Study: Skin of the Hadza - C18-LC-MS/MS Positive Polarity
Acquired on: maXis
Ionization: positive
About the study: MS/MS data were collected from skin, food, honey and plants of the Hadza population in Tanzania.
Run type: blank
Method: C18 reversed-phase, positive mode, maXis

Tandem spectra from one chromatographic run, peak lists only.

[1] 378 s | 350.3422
350.3431 = 9999, 97.1012 = 771, 321.3214 = 634, 303.3005 = 602, 170.1462 = 556, 124.1245 = 458, 170.1670 = 445, 333.3152 = 406, 309.3587 = 399, 171.1669 = 373, 251.2361 = 373, 217.1982 = 366, 100.0715 = 353, 139.1134 = 353

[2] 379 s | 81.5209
79.0212 = 9999, 79.9162 = 4262

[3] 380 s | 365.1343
365.1390 = 9999, 303.0469 = 4589, 136.0749 = 3029, 223.0200 = 2771, 171.0780 = 2683, 235.9302 = 2510, 303.1403 = 2510, 226.9505 = 2424, 254.1017 = 2380, 265.0594 = 2380, 337.1692 = 2295, 324.0324 = 2077, 167.0453 = 2035, 355.1152 = 2035

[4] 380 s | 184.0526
166.9631 = 9999, 83.0621 = 9695, 125.9919 = 8615, 173.9950 = 8311, 101.8872 = 7690, 101.9494 = 7690, 153.0709 = 7690, 97.9760 = 7386, 162.0012 = 7386, 113.1330 = 7076, 167.0890 = 6924, 175.0351 = 6768, 84.9554 = 5999, 117.9778 = 5847

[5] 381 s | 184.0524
131.0157 = 9999, 172.0255 = 9424, 163.1187 = 9279, 161.9679 = 8850, 105.0337 = 8567, 142.9731 = 8280, 143.9596 = 8280, 125.0648 = 7855, 143.0207 = 7855, 146.9732 = 7568, 97.9695 = 7281, 126.0740 = 7281, 160.9750 = 7281, 101.0718 = 6998

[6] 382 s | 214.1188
183.1062 = 9999, 179.1089 = 8749, 182.1041 = 7655, 205.0051 = 6562, 212.0851 = 6562, 190.9584 = 6249, 195.9691 = 6093, 130.9352 = 5937

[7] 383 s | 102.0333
88.0214 = 9999, 97.0286 = 5400, 79.0176 = 5268, 91.0266 = 2411, 99.9236 = 2411, 87.9833 = 1741, 92.0519 = 937

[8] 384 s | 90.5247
88.0230 = 9999, 79.0167 = 7280, 90.5226 = 2110, 85.5166 = 1590, 79.1389 = 1131, 88.1716 = 734

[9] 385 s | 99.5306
92.9811 = 9999, 97.0076 = 9542, 97.0272 = 9395, 98.0227 = 9240, 88.0218 = 8032, 79.0134 = 7575, 91.0284 = 4848, 87.0012 = 2120

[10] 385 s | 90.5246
88.0245 = 9999, 79.0187 = 6908, 79.1124 = 2273

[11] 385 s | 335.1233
335.1243 = 9999, 136.0781 = 2558, 333.1467 = 2427, 285.0497 = 2197, 137.0842 = 2065, 234.1398 = 1639, 280.0236 = 1573, 319.2781 = 1573, 292.0065 = 1540, 150.1277 = 1443, 147.0016 = 1377, 276.0884 = 1377, 289.0785 = 1279, 316.1525 = 1279

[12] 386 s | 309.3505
161.0946 = 9999, 135.0446 = 4663, 82.0248 = 3886, 85.1089 = 3679, 307.2685 = 3523, 99.1143 = 2746, 196.0632 = 2746, 239.1248 = 2641, 196.1105 = 2435, 251.0638 = 2435, 268.1778 = 2280, 221.0724 = 2228, 238.0746 = 2228, 168.1666 = 2176

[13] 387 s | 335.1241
333.1416 = 9999, 119.0878 = 6825, 256.0568 = 6825, 180.9841 = 6236, 152.0341 = 5648, 223.0934 = 5648, 190.8400 = 5294, 333.2083 = 5294, 335.1228 = 5294, 149.0580 = 4940, 217.0971 = 4940, 150.0622 = 4824, 309.1888 = 4824, 237.1188 = 4705

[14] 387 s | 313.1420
135.0432 = 9999, 149.0222 = 9213, 149.0580 = 7636, 311.1623 = 7084, 155.1559 = 6772, 297.3002 = 5434, 177.0499 = 5039, 91.0541 = 4960, 82.0285 = 4724, 136.0459 = 4487, 178.0831 = 4409, 237.2198 = 4409, 255.0908 = 4409, 229.1444 = 4331

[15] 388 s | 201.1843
201.1834 = 9999, 145.0800 = 7455, 171.1375 = 6103, 177.9894 = 5590, 102.0657 = 5424, 171.0230 = 5082, 143.9982 = 4406, 189.0537 = 4406, 117.0895 = 4321, 161.0937 = 4238, 139.0728 = 4152, 167.0604 = 3813, 142.0973 = 3305, 178.9973 = 3220

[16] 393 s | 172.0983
114.0902 = 9999, 172.0948 = 9364, 111.0451 = 6088, 129.1040 = 6088, 154.0814 = 5361, 130.9676 = 4545, 161.0362 = 3181, 134.1379 = 1091

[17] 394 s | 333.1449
333.1475 = 9999, 149.0589 = 8315, 147.0558 = 6337, 293.0765 = 5346, 292.0903 = 5048, 178.9900 = 4653, 225.0083 = 4555, 234.1507 = 4555, 287.0729 = 4555, 191.1049 = 4257, 285.1123 = 4157, 219.1803 = 4060, 308.0380 = 4060, 308.8551 = 3762

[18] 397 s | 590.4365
590.4343 = 9999, 504.0354 = 5229, 361.1187 = 4772, 351.1536 = 4167, 377.0417 = 4091, 276.1480 = 4016, 260.1224 = 3940, 448.0530 = 3940, 89.0599 = 3789, 238.9987 = 3635, 487.8705 = 3635, 133.0815 = 3559, 217.0936 = 3484, 301.2105 = 3408

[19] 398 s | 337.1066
337.1058 = 9999, 82.9485 = 2810, 311.0405 = 2590, 126.1287 = 2263, 319.2997 = 2007, 297.3340 = 1970, 225.1076 = 1898, 191.1771 = 1825, 306.2448 = 1752, 307.0804 = 1752, 279.0994 = 1715, 335.2793 = 1678, 241.2260 = 1642, 223.1164 = 1533

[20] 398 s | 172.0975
172.0992 = 9999, 122.0141 = 8803, 114.0957 = 7016, 126.9831 = 6269, 154.0648 = 3730, 160.9487 = 746

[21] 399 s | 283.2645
135.0440 = 9999, 265.2543 = 8271, 97.1027 = 6728, 143.1336 = 6454, 127.1466 = 5454, 210.1772 = 5361, 266.1172 = 5361, 135.1184 = 5273, 265.1904 = 5273, 177.1679 = 5180, 139.1102 = 5092, 183.1588 = 5092, 95.0865 = 5000, 136.1237 = 4909

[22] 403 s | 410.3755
376.3208 = 9999, 377.3225 = 8070, 368.7556 = 7797, 254.0933 = 6513, 142.1669 = 6420, 410.3733 = 6054, 280.2659 = 5869, 295.1775 = 5688, 212.0865 = 5229, 349.2514 = 5229, 278.0038 = 5136, 179.1474 = 5043, 160.9206 = 4953, 261.2548 = 4953

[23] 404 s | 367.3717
367.3707 = 9999, 85.1006 = 6567, 365.1350 = 6269, 99.1181 = 5297, 99.0815 = 4851, 125.1300 = 4851, 101.0584 = 4553, 169.1933 = 4553, 113.1352 = 4477, 83.0605 = 4401, 141.1597 = 4401, 183.2123 = 4401, 211.2490 = 4401, 255.2417 = 4253

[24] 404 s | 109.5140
97.0085 = 9999, 97.9881 = 6191, 98.0098 = 5239

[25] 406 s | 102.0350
79.0190 = 9999, 97.0272 = 5712, 88.0221 = 5268, 91.0259 = 4643, 80.0051 = 1964

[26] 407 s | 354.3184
241.1067 = 9999, 254.0220 = 9852, 95.0181 = 9544, 270.9632 = 8489, 285.0373 = 8489, 269.2542 = 8335, 336.3354 = 8335, 115.0568 = 8181, 303.0428 = 8181, 227.1298 = 7880, 103.0543 = 7426, 254.0987 = 7426, 195.0935 = 6971, 212.1923 = 6971

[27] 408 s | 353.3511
353.3530 = 9999, 331.2999 = 3149, 314.2963 = 2768, 99.0610 = 2527, 330.0361 = 2527, 131.0879 = 2387, 309.0349 = 2353, 123.1090 = 2248, 270.2627 = 2180, 229.9939 = 2145, 295.2742 = 2041, 301.2452 = 2007, 341.1075 = 2007, 302.2398 = 1972

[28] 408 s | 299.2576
299.2558 = 9999, 127.1104 = 5712, 111.1199 = 5395, 235.0903 = 4919, 260.1869 = 4682, 219.9685 = 4602, 284.2954 = 4523, 210.1118 = 4206, 257.2501 = 4206, 107.0891 = 4126, 153.0949 = 4126, 283.1898 = 4126, 281.2430 = 4047, 249.0866 = 3650

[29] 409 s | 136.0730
136.0725 = 9999, 114.0889 = 2685

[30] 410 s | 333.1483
149.0569 = 9999, 333.1472 = 5732, 250.9098 = 4533, 77.0033 = 3798, 101.9516 = 3733, 262.1772 = 3733, 148.0966 = 3466, 331.1765 = 3401, 98.9843 = 3200, 293.0865 = 3200, 249.9610 = 3066, 294.1255 = 3000, 292.1376 = 2932, 239.2372 = 2734

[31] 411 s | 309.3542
135.0428 = 9999, 161.0977 = 7411, 177.0584 = 6645, 161.1175 = 3881, 249.1045 = 3589, 270.1049 = 3530, 251.0664 = 3352, 99.1172 = 3293, 211.2478 = 3117, 141.0975 = 3059, 85.1038 = 3000, 175.1123 = 2883, 183.0376 = 2883, 113.1293 = 2824

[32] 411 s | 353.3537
353.3537 = 9999, 99.0684 = 3361, 313.2931 = 3188, 131.0887 = 3144, 75.0241 = 3056, 125.1301 = 2883, 100.0672 = 2795, 304.0667 = 2795, 332.3061 = 2795, 351.3434 = 2575, 350.3169 = 2531, 87.0578 = 2489, 294.1777 = 2489, 331.2211 = 2402

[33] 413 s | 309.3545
135.0442 = 9999, 161.0947 = 6729, 177.0563 = 5448, 141.1689 = 5256, 85.1020 = 5128, 161.1181 = 4487, 127.1470 = 4103, 83.0211 = 4039, 152.1953 = 3654, 203.1034 = 3590, 167.0467 = 3526, 251.0642 = 3462, 169.1993 = 3334, 289.0758 = 3334

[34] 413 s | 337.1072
337.1089 = 9999, 319.2933 = 4267, 89.0619 = 2844, 238.8977 = 2551, 195.0483 = 2468, 278.2139 = 2342, 135.1169 = 2301, 327.1281 = 2301, 257.2480 = 2175, 295.2403 = 2134, 335.1308 = 2134, 101.8861 = 2051, 198.1258 = 2008, 171.1367 = 1966

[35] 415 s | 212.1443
212.1419 = 9999, 125.0748 = 2367, 170.0985 = 2285, 153.0530 = 2081, 197.0161 = 1795, 142.1697 = 1632, 171.1000 = 1632, 201.0664 = 1632, 120.0827 = 1592, 200.0275 = 1306, 95.0818 = 1102, 188.9324 = 204

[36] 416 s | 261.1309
261.1324 = 9999, 121.0281 = 2307, 139.0450 = 2230, 203.1853 = 2038, 184.0984 = 1922, 201.1584 = 1461, 258.3157 = 1077, 222.1366 = 884, 170.0242 = 807, 240.8206 = 731, 221.8996 = 692, 222.0743 = 500, 244.1115 = 500, 222.2492 = 346

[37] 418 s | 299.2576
283.1789 = 9999, 95.0855 = 9789, 255.2209 = 6840, 90.0354 = 6313, 155.0496 = 6000, 201.1151 = 5790, 240.0363 = 5683, 157.0414 = 5580, 140.1415 = 5473, 253.2302 = 5473, 161.1238 = 5263, 253.2618 = 5263, 299.2542 = 5156, 109.1130 = 5053

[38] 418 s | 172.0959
114.0969 = 9999, 172.0943 = 6429, 128.9679 = 4429, 154.9580 = 4000, 154.8937 = 3429, 163.9220 = 714

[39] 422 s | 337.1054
337.1077 = 9999, 195.0807 = 2158, 321.0669 = 2031, 294.2762 = 1968, 100.1113 = 1936, 199.1813 = 1872, 281.1551 = 1872, 170.1281 = 1618, 211.0597 = 1555, 335.1692 = 1555, 163.1501 = 1523, 189.1253 = 1428, 320.1057 = 1428, 321.3199 = 1428

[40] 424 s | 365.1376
365.1395 = 9999, 299.1050 = 5034, 199.0832 = 4025, 363.1494 = 3960, 198.0634 = 3825, 222.1874 = 3757, 157.1223 = 3557, 99.1172 = 3354, 151.0929 = 3288, 344.1759 = 3222, 136.0701 = 3088, 326.0811 = 3020, 141.1659 = 2820, 305.3124 = 2685

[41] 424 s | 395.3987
395.3999 = 9999, 380.3253 = 5493, 121.0998 = 5327, 163.0080 = 5244, 301.2855 = 4836, 351.1786 = 4672, 119.0801 = 4509, 186.1167 = 4509, 334.3399 = 4426, 85.0969 = 4343, 283.1122 = 4099, 136.0748 = 3852, 253.2035 = 3852, 172.9954 = 3769

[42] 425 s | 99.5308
88.5047 = 9999

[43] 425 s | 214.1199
168.1494 = 9999, 132.8924 = 5981, 125.9886 = 5361, 131.9270 = 4948, 127.0046 = 4846, 179.0747 = 4536, 203.1451 = 4536, 177.0319 = 4226, 148.0286 = 1031, 75.0357 = 515, 180.8857 = 515

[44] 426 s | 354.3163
354.3138 = 9999, 331.3044 = 9744, 332.3055 = 7883, 292.0110 = 4166, 130.1380 = 4038, 289.2250 = 4038, 332.3481 = 3911, 264.1082 = 3844, 162.1325 = 3717, 352.3238 = 3590, 165.9214 = 3526, 239.0796 = 3526, 352.1311 = 3526, 230.1270 = 3462

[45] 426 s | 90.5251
88.0234 = 9999

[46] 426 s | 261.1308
261.1322 = 9999, 183.8631 = 1843, 200.1270 = 1813, 246.1994 = 1750, 114.0630 = 1562, 217.1239 = 1312, 245.2083 = 1094, 120.9744 = 906, 220.8693 = 750, 207.1401 = 656, 223.9232 = 625, 195.9693 = 312

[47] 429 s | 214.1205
214.1169 = 9999, 177.8295 = 5517, 178.0178 = 5288, 179.1124 = 5170, 197.1072 = 4941, 149.8317 = 575

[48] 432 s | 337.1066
337.1066 = 9999, 329.2762 = 2330, 335.1601 = 2076, 169.1335 = 2033, 147.9999 = 1864, 294.1904 = 1864, 234.2266 = 1780, 335.2900 = 1780, 224.0816 = 1737, 233.2266 = 1737, 165.1648 = 1653, 177.0878 = 1610, 267.9225 = 1567, 319.3018 = 1567

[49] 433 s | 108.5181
106.0164 = 9999, 89.0068 = 8998

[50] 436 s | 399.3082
399.3060 = 9999, 316.8975 = 4074, 289.1548 = 2986, 165.1673 = 2749, 397.2526 = 2702, 375.2581 = 2558, 155.1146 = 2512, 120.9638 = 2322, 358.0139 = 2228, 355.2206 = 2132, 295.1937 = 2037, 299.1626 = 2037, 351.2261 = 2037, 198.9648 = 1943

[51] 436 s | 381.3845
381.3817 = 9999, 75.0583 = 5029, 379.3478 = 4909, 323.3288 = 4492, 362.3445 = 4370, 340.7092 = 4011, 203.0095 = 3772, 276.0671 = 3593, 251.0862 = 3354, 360.9844 = 3293, 152.9998 = 3232, 363.3833 = 3174, 114.0697 = 3054, 107.0815 = 2934

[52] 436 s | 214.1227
195.1774 = 9999, 185.0788 = 8401, 194.9969 = 7801

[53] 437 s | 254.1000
254.1002 = 9999, 172.0964 = 7714, 173.0954 = 3664, 171.1354 = 3147, 214.1146 = 2629, 243.0811 = 2544, 194.8387 = 2500, 195.0497 = 2500, 131.0723 = 2413, 169.2006 = 2370, 87.0445 = 2026, 237.1506 = 1940, 212.0077 = 1897, 214.9212 = 1853

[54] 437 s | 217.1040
217.1051 = 9999, 111.1163 = 3921, 158.0528 = 2898, 125.0941 = 2442, 133.9306 = 2159, 174.9749 = 2102, 135.9283 = 1080

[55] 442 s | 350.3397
350.3389 = 9999, 148.0869 = 2287, 147.1255 = 2140, 167.1380 = 1955, 202.0898 = 1844, 224.0785 = 1808, 336.3304 = 1771, 105.0726 = 1698, 321.3047 = 1698, 318.2330 = 1623, 307.0892 = 1587, 290.9730 = 1550, 235.1828 = 1512, 203.0519 = 1476

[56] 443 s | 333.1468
333.1452 = 9999, 287.2544 = 2355, 259.0284 = 2319, 227.1993 = 2210, 314.2821 = 2137, 200.8707 = 1775, 100.9103 = 1739, 149.0611 = 1739, 236.1748 = 1739, 309.8897 = 1739, 221.2216 = 1666, 240.2344 = 1557, 239.2309 = 1449, 313.2692 = 1449

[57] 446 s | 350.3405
350.3432 = 9999, 100.0791 = 2053, 121.0971 = 1847, 107.9679 = 1759, 330.7277 = 1671, 308.9978 = 1554, 221.1919 = 1495, 135.1135 = 1466, 153.0464 = 1407, 291.1527 = 1407, 174.8958 = 1349, 151.1413 = 1319, 237.1229 = 1261, 160.0838 = 1173

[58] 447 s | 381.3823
381.3837 = 9999, 196.0754 = 3237, 239.0955 = 3000, 139.1482 = 2761, 379.3727 = 2715, 219.1712 = 2619, 109.1009 = 2571, 208.1576 = 2524, 283.2751 = 2380, 338.3569 = 2285, 232.0709 = 2237, 255.1710 = 2190, 318.8609 = 2142, 339.1656 = 2142

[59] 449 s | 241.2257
241.2259 = 9999, 113.1330 = 3423, 133.0989 = 3423, 194.0954 = 2942, 223.1299 = 2942, 109.0988 = 2888, 174.0580 = 2888, 174.0187 = 2727, 158.0778 = 2512, 112.9913 = 2459, 172.0936 = 2353, 196.0476 = 2138, 99.1153 = 1817, 183.2143 = 1817

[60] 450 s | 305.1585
305.1545 = 9999, 97.0748 = 5893, 208.1030 = 4946, 246.0470 = 4841, 175.0772 = 4736, 126.0341 = 4526, 113.0590 = 3894, 179.0801 = 3789, 243.1769 = 3789, 150.9457 = 3264, 183.1336 = 2210, 172.0963 = 1894, 221.0795 = 1578, 303.3446 = 1263

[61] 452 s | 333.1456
333.1476 = 9999, 149.0576 = 4736, 214.8918 = 4211, 267.1513 = 3625, 291.1389 = 3449, 286.9442 = 3274, 153.0389 = 2983, 331.1209 = 2983, 309.2353 = 2807, 270.8916 = 2749, 315.1863 = 2749, 188.1258 = 2690, 293.1064 = 2632, 263.1434 = 2573

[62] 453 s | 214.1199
214.1161 = 9999, 97.0991 = 7681, 151.9415 = 6809, 197.0872 = 4635

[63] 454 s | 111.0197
100.0110 = 9999, 97.0081 = 5732, 88.0041 = 3073, 88.0217 = 3027, 101.0121 = 2981, 106.0346 = 2981, 106.0094 = 2934, 111.0197 = 2477, 98.0094 = 2064, 109.0187 = 1101, 100.0870 = 596, 109.1403 = 550

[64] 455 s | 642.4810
642.4740 = 9999, 350.3468 = 9115, 362.9167 = 9115, 441.1577 = 7939, 225.1778 = 7792, 311.3085 = 7792, 220.1817 = 7646, 212.0682 = 7499, 337.7827 = 7353, 391.2930 = 7060, 597.4409 = 7060, 227.2051 = 6913, 219.1692 = 6762, 251.0809 = 6616

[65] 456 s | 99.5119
97.9878 = 9999

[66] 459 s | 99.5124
99.5124 = 9999, 88.0004 = 9110, 90.3245 = 8036, 76.9369 = 7504, 91.5721 = 1250

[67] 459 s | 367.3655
367.3652 = 9999, 365.1457 = 6440, 350.3430 = 5751, 85.1010 = 5068, 99.1163 = 4726, 209.8187 = 4726, 107.0885 = 4245, 127.0584 = 4245, 309.1269 = 4040, 350.3170 = 3903, 89.0592 = 3835, 199.1805 = 3630, 211.2409 = 3630, 255.1105 = 3493

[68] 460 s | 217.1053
217.1024 = 9999, 181.0596 = 3132, 147.0651 = 2267, 201.0875 = 1666

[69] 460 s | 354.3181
331.3029 = 9999, 332.3037 = 6396, 354.3194 = 5825, 314.2951 = 3737, 313.3000 = 3669, 99.0652 = 3569, 135.0810 = 3300, 310.3165 = 2895, 331.3385 = 2827, 101.0600 = 2661, 213.1901 = 2357, 149.1022 = 2323, 75.0288 = 2121, 212.0768 = 2054

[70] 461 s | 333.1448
333.1478 = 9999, 290.1627 = 4958, 149.0596 = 4545, 179.9324 = 4545, 251.9132 = 4050, 207.1404 = 3884, 292.8886 = 3718, 223.0437 = 3635, 269.8618 = 3388, 219.1738 = 3305, 184.8865 = 2976, 220.9346 = 2810, 244.9192 = 2810, 291.2203 = 2727

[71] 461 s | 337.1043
337.1036 = 9999, 133.9995 = 3364, 279.2437 = 3227, 335.1696 = 2734, 112.1159 = 2690, 210.2163 = 2512, 234.0740 = 2422, 296.1539 = 2422, 295.3162 = 2331, 294.3228 = 2287, 319.2513 = 2242, 284.0853 = 2197, 239.2104 = 2108, 161.0965 = 2063

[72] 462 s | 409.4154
409.4157 = 9999, 338.3485 = 6474, 231.2174 = 4680, 172.9894 = 4231, 370.0913 = 4101, 98.1000 = 3974, 218.1361 = 3911, 365.3524 = 3845, 126.0893 = 3462, 349.2052 = 3462, 167.1763 = 3398, 271.2091 = 3269, 362.3223 = 3269, 210.1933 = 3205

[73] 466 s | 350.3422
350.3423 = 9999, 156.1588 = 1827, 303.3102 = 1774, 279.1045 = 1747, 169.1385 = 1451, 265.3251 = 1371, 348.0992 = 1371, 309.2216 = 1263, 342.8003 = 1263, 183.0072 = 1236, 113.0992 = 1210, 125.0940 = 1210, 303.8297 = 1210, 333.3253 = 1102

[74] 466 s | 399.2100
399.2096 = 9999, 141.1536 = 4099, 353.8127 = 3059, 355.2090 = 3059, 189.1609 = 3005, 189.0214 = 2951, 335.8164 = 2895, 280.2682 = 2842, 142.9949 = 2732, 150.1310 = 2732, 97.1003 = 2350, 397.2188 = 2240, 221.2245 = 2186, 284.9172 = 2186

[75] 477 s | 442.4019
89.0635 = 9999, 350.3564 = 8076, 186.1252 = 7305, 410.3598 = 6793, 172.0947 = 6664, 178.1591 = 6534, 105.0324 = 6278, 382.2282 = 6023, 350.1071 = 5637, 177.1124 = 5255, 281.1824 = 5126, 376.3158 = 5126, 424.4550 = 5126, 387.1064 = 5000

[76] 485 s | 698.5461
369.3754 = 9999, 127.1500 = 9315, 117.0930 = 8940, 312.2668 = 8710, 311.3369 = 8559, 253.2899 = 8183, 312.7676 = 8183, 141.1642 = 7577, 624.2302 = 7421, 325.3866 = 6816, 328.2693 = 5986, 683.5301 = 5229, 196.0855 = 4772, 311.2904 = 4772

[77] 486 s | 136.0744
136.0735 = 9999, 109.0770 = 2968, 116.0477 = 1677, 106.9651 = 968

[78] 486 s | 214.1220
199.1068 = 9999

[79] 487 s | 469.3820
469.3801 = 9999, 467.2654 = 3625, 190.1319 = 3242, 177.1105 = 3186, 421.2637 = 3022, 467.3170 = 3022, 184.9885 = 2966, 125.1308 = 2912, 467.8286 = 2912, 269.1563 = 2802, 461.2679 = 2802, 290.2503 = 2693, 360.1909 = 2693, 467.3900 = 2527

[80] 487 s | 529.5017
201.1699 = 9999, 203.1784 = 9999, 197.0697 = 9843, 199.2134 = 9843, 488.3682 = 9687, 186.9134 = 9538, 320.1825 = 9382, 374.1451 = 9226, 529.5018 = 9226, 159.1155 = 8921, 219.1820 = 8921, 167.1420 = 8765, 119.0740 = 8304, 109.1023 = 7999

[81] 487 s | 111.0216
97.0095 = 9999, 100.0132 = 7291, 89.0016 = 6563, 91.0108 = 6563, 109.0189 = 5416, 100.0304 = 5000, 100.0503 = 4583, 87.0026 = 3852, 100.8933 = 3750, 89.0677 = 3646, 98.0065 = 3541, 109.0729 = 1979

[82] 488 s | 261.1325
205.0163 = 9999, 218.1208 = 9651, 203.1361 = 9473, 244.2161 = 9473, 223.1471 = 8598, 232.1283 = 8246, 173.0828 = 7546, 145.9837 = 7194, 259.1174 = 7020, 242.1388 = 6667, 182.0930 = 6493, 214.7950 = 6315, 218.0327 = 3334, 232.8098 = 877

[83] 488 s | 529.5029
229.1949 = 9999, 245.2269 = 6640, 511.4950 = 6342, 131.0871 = 5673, 529.5069 = 5224, 235.7953 = 4851, 124.0346 = 4702, 145.1072 = 4401, 243.2127 = 4253, 316.2318 = 4253, 469.3828 = 4253, 214.1660 = 4104, 428.3943 = 4104, 146.0966 = 4030

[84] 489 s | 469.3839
469.3841 = 9999, 433.2636 = 2964, 243.8929 = 2732, 287.1746 = 2500, 411.2407 = 2500, 145.1009 = 2453, 178.0006 = 2407, 359.2181 = 2407, 247.1140 = 2314, 369.2045 = 2221, 96.0890 = 2084, 155.0566 = 2084, 135.0016 = 2037, 311.2451 = 1944

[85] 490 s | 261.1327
261.1323 = 9999, 125.0505 = 1422, 176.1114 = 1250, 159.0403 = 1103, 183.0947 = 1054, 172.0716 = 907, 189.0557 = 833, 215.9908 = 123, 224.9053 = 123, 237.8018 = 123

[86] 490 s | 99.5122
97.0149 = 9999, 99.5119 = 5771

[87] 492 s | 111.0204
98.0069 = 9999, 94.0686 = 9553, 107.0121 = 9255, 88.0066 = 8061, 100.0144 = 7764, 99.9724 = 7318, 97.0206 = 7016, 101.0807 = 2985, 101.1347 = 2239

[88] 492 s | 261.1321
261.1316 = 9999, 184.0966 = 2824, 192.1405 = 1745, 175.1231 = 1714, 135.0011 = 1682, 221.9717 = 1650, 190.1258 = 1587, 259.2476 = 1269, 139.0436 = 1238, 242.1843 = 1111, 123.1478 = 159, 141.9184 = 159, 146.9986 = 159

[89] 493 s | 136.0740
136.0730 = 9999, 116.9699 = 2374, 118.9587 = 1666

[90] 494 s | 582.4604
582.4560 = 9999, 469.3750 = 3886, 219.1750 = 3127, 284.8312 = 3127, 254.1062 = 3032, 550.5306 = 3032, 420.8904 = 2939, 133.0892 = 2890, 425.0857 = 2890, 311.1102 = 2795, 394.7202 = 2795, 304.2610 = 2749, 172.0919 = 2702, 196.0847 = 2702

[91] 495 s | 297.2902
275.3084 = 9999, 172.0082 = 7469, 179.1499 = 7203, 258.0030 = 6267, 257.2498 = 6133, 184.8818 = 6000, 253.1084 = 6000, 193.1996 = 5867, 236.8328 = 5335, 241.1172 = 5202, 295.1704 = 5202, 253.2254 = 5068, 145.0999 = 4935, 258.1563 = 4935
